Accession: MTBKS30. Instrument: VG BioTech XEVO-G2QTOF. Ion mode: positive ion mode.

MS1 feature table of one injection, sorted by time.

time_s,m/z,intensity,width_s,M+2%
300,207.065,1.3e2,7,-
301,439.289,3.6e2,8,-
301,721.342,3.4e2,16,-
301,568.236,3.3e2,7,-
301,577.309,2.1e2,8,-
301,85.028,1.2e2,7,-
303,453.267,4.2e2,9,-
303,125.096,2.4e2,8,-
303,723.350,2.0e2,6,-
303,170.088,1.5e2,6,-
303,550.222,1.5e2,8,-
304,435.254,3.7e2,5,-
304,422.193,1.8e2,7,-
304,610.304,1.8e2,7,-
304,313.250,1.8e2,6,-
304,509.175,1.7e2,7,-
304,171.149,1.9e2,9,-
304,553.214,1.7e2,9,-
304,577.269,1.4e2,6,-
304,471.280,1.3e2,3,-
304,721.358,1.2e2,3,-
305,590.279,3.3e2,7,-
305,725.373,2.4e2,4,-
305,647.301,2.0e2,4,-
305,469.265,1.9e2,4,-
305,153.126,1.5e2,6,-
305,433.239,2.2e2,4,-
305,363.127,2.0e2,8,-
305,195.067,1.7e2,3,-
305,451.239,1.6e2,10,-
305,725.360,1.5e2,4,-
305,512.198,1.3e2,3,-
305,593.303,1.3e2,4,-
305,584.223,1.2e2,2,-
306,552.225,3.9e2,2,-
306,719.320,2.6e2,2,-
306,594.305,1.8e2,8,-
306,531.203,2.1e2,3,-
306,454.257,1.4e2,8,-
306,163.039,1.4e2,4,-
306,191.148,1.2e2,3,-
307,339.107,3.2e2,2,-
307,550.214,1.9e2,2,-
307,725.391,1.7e2,2,-
307,611.242,1.8e2,1,-
307,599.205,1.8e2,4,-
307,453.271,1.4e2,1,-
307,195.136,1.7e2,3,-
307,593.290,1.6e2,2,-
308,128.950,2.4e2,20,-
308,130.965,2.6e2,10,-
308,611.229,2.4e2,2,-
308,574.267,1.3e2,3,-
308,576.312,2.5e2,3,-
308,186.957,1.8e2,18,-
308,425.312,1.5e2,3,-
308,624.269,1.4e2,4,-
308,698.412,2.9e2,3,-
308,531.195,2.8e2,1,-
308,583.214,2.0e2,2,-
308,726.429,1.7e2,1,-
308,145.047,1.3e2,2,-
308,111.521,1.3e2,2,-
308,406.291,1.3e2,1,-
309,415.189,1.4e2,2,-
309,443.279,3.5e2,1,-
309,345.302,2.9e2,2,-
309,691.369,1.6e2,1,-
309,453.273,1.5e2,2,-
309,621.368,1.4e2,1,-
309,187.096,2.2e2,2,-
309,443.318,1.7e2,1,-
309,367.145,1.6e2,2,-
309,507.349,1.3e2,2,-
309,442.303,4.3e2,3,-
309,421.272,3.3e2,3,-
309,525.361,3.2e2,3,-
309,440.287,2.6e2,3,-
310,459.309,4.4e2,4,-
310,110.020,2.6e2,17,-
310,142.121,1.9e2,2,-
310,471.263,1.8e2,2,-
310,517.313,1.4e2,2,-
310,584.224,1.2e2,1,-
310,267.170,3.3e2,4,-
310,427.321,2.7e2,2,-
310,467.247,2.4e2,1,-
310,565.211,1.7e2,4,-
310,267.184,1.5e2,4,-
310,424.286,3.9e2,3,-
310,458.296,3.1e2,1,-
310,569.236,2.7e2,9,-
310,577.299,2.3e2,1,-
310,443.270,2.2e2,1,-
310,339.111,2.2e2,3,-
310,237.128,1.9e2,3,-
310,127.038,1.8e2,2,-
310,273.217,1.5e2,1,-
310,254.152,4.0e2,1,-
310,453.264,3.8e2,4,-
310,576.300,3.3e2,3,-
310,184.985,1.9e2,8,-
310,130.968,1.8e2,3,-
310,453.250,1.6e2,5,-
310,182.985,1.5e2,6,-
310,765.350,1.4e2,4,-
310,783.376,1.3e2,2,-
311,569.259,1.5e2,4,-
311,509.182,2.7e2,2,-
311,155.105,1.6e2,8,-
311,181.122,1.4e2,4,-
313,550.219,2.1e2,6,-
313,442.264,2.1e2,9,-
313,607.147,1.4e2,7,-
314,549.208,4.7e2,7,-
314,593.271,3.7e2,6,-
314,177.052,2.8e2,12,-
314,169.976,2.3e2,9,-
315,587.231,2.4e2,9,-
315,287.137,1.9e2,6,-
315,125.057,1.5e2,9,-
316,112.018,3.3e2,13,-
316,420.180,2.0e2,5,-
316,135.116,1.4e2,8,-
317,469.248,2.7e2,9,-
318,487.256,2.2e2,7,-
320,553.252,2.4e2,15,-
320,452.259,2.2e2,6,-
320,1089.517,2.0e2,7,-
321,265.156,4.7e2,10,-
321,533.212,2.9e2,5,-
321,421.268,2.4e2,14,-
321,153.129,1.9e2,7,-
321,107.083,1.3e2,10,-
322,576.286,3.9e2,13,-
322,141.089,2.2e2,10,-
322,487.269,1.7e2,15,-
323,437.262,1.3e2,14,-
325,231.051,4.3e2,8,-
325,187.096,4.0e2,9,-
325,253.193,3.0e2,8,-
325,127.037,2.7e2,9,-
325,365.132,2.6e2,10,-
325,145.050,1.4e2,17,-
326,569.237,4.2e2,9,-
326,425.303,3.8e2,14,-
326,171.100,2.5e2,16,-
329,267.177,3.0e2,11,-
329,95.085,2.9e2,13,-
329,125.059,2.8e2,12,-
329,417.238,2.3e2,12,-
329,454.274,2.0e2,10,-
329,548.320,2.0e2,12,-
329,1053.464,1.3e2,14,-
329,379.118,1.2e2,17,-
330,593.289,4.9e2,13,-
330,1162.482,4.3e2,7,-
330,469.260,4.3e2,7,-
330,1493.573,4.1e2,7,-
330,439.275,3.5e2,13,-
330,1453.596,3.4e2,8,-
330,398.138,3.1e2,8,-
332,151.074,4.5e2,16,-
332,1005.521,3.9e2,8,-
332,618.255,3.8e2,15,-
332,529.192,3.4e2,15,-
332,1068.476,3.2e2,8,-
332,892.844,3.1e2,7,-
332,107.088,2.1e2,11,-
332,1023.522,1.7e2,7,-
332,629.285,1.5e2,10,-
332,1144.469,1.3e2,7,-
333,861.365,3.0e2,7,-
336,618.265,4.0e2,6,-
336,646.295,2.1e2,9,-
337,639.182,2.6e2,10,-
338,451.259,4.6e2,3,-
338,661.397,2.4e2,6,-
338,139.110,1.4e2,5,-
338,130.966,1.7e2,8,-
339,111.020,5.1e2,8,-
339,471.273,4.5e2,7,-
339,205.069,4.4e2,5,-
339,454.273,2.4e2,6,-
339,229.182,2.0e2,7,-
339,613.239,1.9e2,6,-
339,501.320,1.9e2,11,-
339,571.199,1.8e2,5,-
340,127.039,3.6e2,8,-
340,365.147,2.7e2,8,-
340,705.347,1.6e2,4,-
341,703.336,4.0e2,7,-
341,524.261,3.9e2,6,-
341,365.140,3.6e2,9,-
341,571.177,2.8e2,6,-
341,471.283,1.9e2,5,-
344,281.155,1.9e2,11,-
344,1105.519,1.8e2,8,-
345,612.282,3.7e2,13,-
345,107.086,3.2e2,14,-
345,552.215,2.3e2,5,-
345,707.377,1.7e2,11,-
345,1435.064,1.3e2,10,-
347,107.084,4.0e2,16,-
347,1403.595,3.5e2,6,-
347,991.539,3.2e2,15,-
347,151.074,3.1e2,8,-
347,605.187,2.8e2,12,-
347,1187.446,1.8e2,11,-
347,551.196,1.8e2,10,-
347,302.178,1.7e2,11,-
347,1405.129,1.3e2,8,-
348,1160.460,4.7e2,9,-
348,736.305,4.4e2,9,-
348,623.190,4.4e2,18,-
348,919.495,4.4e2,9,-
348,983.378,3.8e2,6,-
348,1413.089,3.6e2,9,-
348,974.548,3.1e2,10,-
348,514.309,3.0e2,12,-
348,1038.483,2.8e2,8,-
348,1170.985,2.8e2,11,-
348,1115.413,2.7e2,10,-
348,363.126,2.5e2,14,-
348,1129.480,2.5e2,13,-
348,1452.570,2.2e2,9,-
348,1121.497,1.9e2,7,-
348,109.063,1.5e2,12,-
348,993.557,1.4e2,10,-
348,1421.614,1.2e2,7,-
351,532.326,3.8e2,9,-
351,151.078,3.2e2,11,-
351,382.131,2.6e2,13,-
351,955.518,2.6e2,14,-
351,525.232,2.0e2,13,-
351,1121.460,2.0e2,12,-
351,1093.509,1.9e2,10,-
351,95.083,1.8e2,9,-
351,603.279,1.5e2,10,-
351,1454.106,1.2e2,9,-
353,895.301,1.5e2,10,-
354,435.248,2.8e2,11,-
354,1075.510,2.5e2,16,-
356,169.064,1.4e2,7,-
359,171.137,1.3e2,4,-
359,530.315,2.1e2,6,-
359,169.975,1.6e2,2,-
359,153.123,1.5e2,8,-
359,188.958,1.4e2,7,-
360,549.207,4.0e2,1,-
360,459.311,3.0e2,2,-
360,423.248,1.9e2,2,-
360,142.123,1.9e2,8,-
360,423.296,1.6e2,4,-
360,442.298,2.6e2,2,-
360,423.284,2.2e2,2,-
360,301.182,1.7e2,3,-
360,455.273,1.2e2,2,-
361,583.220,1.2e2,2,-
361,533.220,4.0e2,6,-
361,546.308,3.6e2,4,-
361,521.295,1.6e2,2,-
361,650.331,1.5e2,3,-
361,139.111,1.2e2,5,-
361,1087.468,1.7e2,3,-
362,551.225,3.3e2,4,-
362,467.251,2.9e2,3,-
362,1088.502,2.4e2,2,-
362,1043.489,2.0e2,3,-
362,549.308,1.3e2,3,-
363,467.238,4.0e2,2,-
363,549.334,2.2e2,4,-
363,1087.506,1.9e2,2,-
363,439.286,1.4e2,4,-
363,587.340,1.3e2,4,-
363,1082.874,1.3e2,7,-
363,290.601,2.1e2,3,-
363,184.984,1.3e2,3,-
363,521.284,2.6e2,3,-
363,291.601,2.2e2,4,-
363,300.166,1.6e2,4,-
363,1082.460,1.2e2,4,-
364,211.135,3.3e2,2,-
364,1043.456,1.9e2,4,-
364,171.141,1.4e2,7,-
364,558.284,3.3e2,2,-
364,163.040,1.3e2,3,-
365,558.291,2.7e2,4,-
365,90.505,2.0e2,6,-
365,157.121,1.3e2,5,-
365,128.951,1.9e2,4,-
365,560.303,1.4e2,1,-
365,301.219,1.3e2,3,-
365,1082.603,1.2e2,2,-
365,158.001,1.2e2,7,-
366,153.127,1.5e2,3,-
366,471.278,1.2e2,6,-
366,535.241,2.8e2,3,-
366,139.985,1.9e2,3,-
366,1083.017,1.5e2,4,-
367,123.081,2.0e2,6,-
368,530.317,2.4e2,3,-
368,505.300,2.2e2,3,-
368,1082.887,2.1e2,3,-
368,973.507,2.0e2,4,-
368,163.037,1.8e2,8,-
368,89.506,1.4e2,5,-
368,265.157,4.0e2,3,-
368,973.542,3.9e2,2,-
368,470.264,3.2e2,3,-
368,171.107,1.4e2,3,-
368,974.535,3.9e2,2,-
368,110.020,3.1e2,8,-
368,130.965,2.7e2,2,-
368,526.228,1.5e2,3,-
368,223.991,1.5e2,3,-
368,171.992,1.3e2,9,-
369,451.250,5.0e2,4,-
369,571.337,2.2e2,2,-
369,267.167,1.4e2,6,-
369,553.243,3.2e2,4,-
369,532.343,2.4e2,5,-
369,471.265,1.7e2,5,-
369,505.289,1.7e2,2,-
369,111.521,1.4e2,8,-
369,1071.498,1.3e2,10,-
370,551.243,4.8e2,1,-
370,568.239,4.5e2,8,-
370,1073.512,2.6e2,8,-
370,186.957,2.0e2,11,-
370,505.224,1.6e2,3,-
370,301.184,1.4e2,2,-
370,570.270,1.5e2,4,-
370,267.173,1.4e2,3,-
370,625.202,1.2e2,2,-
370,443.316,3.0e2,7,-
370,585.254,1.3e2,10,-
370,505.234,1.3e2,5,-
370,407.303,1.2e2,6,-
371,397.132,2.5e2,4,-
371,1073.530,2.1e2,2,-
371,604.284,1.7e2,3,-
371,443.330,1.6e2,4,-
371,425.305,2.9e2,5,-
371,423.296,1.7e2,5,-
371,153.091,1.6e2,3,-
371,381.127,1.3e2,5,-
372,1055.515,4.9e2,7,-
372,485.245,1.9e2,6,-
372,381.137,1.7e2,4,-
373,607.200,3.6e2,7,-
373,1022.512,2.8e2,6,-
373,1153.475,1.8e2,5,-
373,437.274,1.7e2,6,-
373,1037.484,1.5e2,6,-
373,516.334,1.4e2,6,-
373,1140.525,1.4e2,7,-
374,614.305,5.0e2,6,-
374,485.257,4.4e2,6,-
374,515.207,4.1e2,7,-
374,1023.505,3.6e2,5,-
374,425.272,3.6e2,7,-
374,1119.468,3.2e2,6,-
374,107.085,2.3e2,6,-
374,467.246,2.2e2,6,-
374,389.244,2.0e2,6,-
374,449.232,2.0e2,9,-
374,608.195,1.7e2,6,-
374,126.096,1.3e2,7,-
376,1056.497,3.6e2,7,-
376,265.162,2.4e2,7,-
376,531.205,2.0e2,8,-
376,425.263,1.6e2,6,-
376,367.156,1.5e2,7,-
376,417.257,1.3e2,7,-
377,184.987,1.7e2,9,-
377,151.076,1.6e2,8,-
377,267.178,3.4e2,7,-
377,528.292,1.6e2,5,-
377,553.257,1.5e2,2,-
378,547.192,2.5e2,2,-
378,329.249,1.3e2,4,-
378,707.369,3.2e2,2,-
378,605.185,1.2e2,4,-
379,584.252,2.3e2,5,-
379,186.960,1.2e2,2,-
379,567.239,2.6e2,2,-
379,567.223,4.3e2,1,-
379,267.172,3.3e2,1,-
379,535.235,2.5e2,2,-
379,707.351,2.0e2,2,-
379,550.217,1.8e2,6,-
379,533.205,1.5e2,2,-
379,237.163,1.3e2,2,-
380,283.174,1.9e2,2,-
380,112.520,1.2e2,1,-
380,454.269,3.0e2,4,-
380,184.982,1.7e2,2,-
380,391.301,1.6e2,2,-
381,393.322,2.7e2,1,-
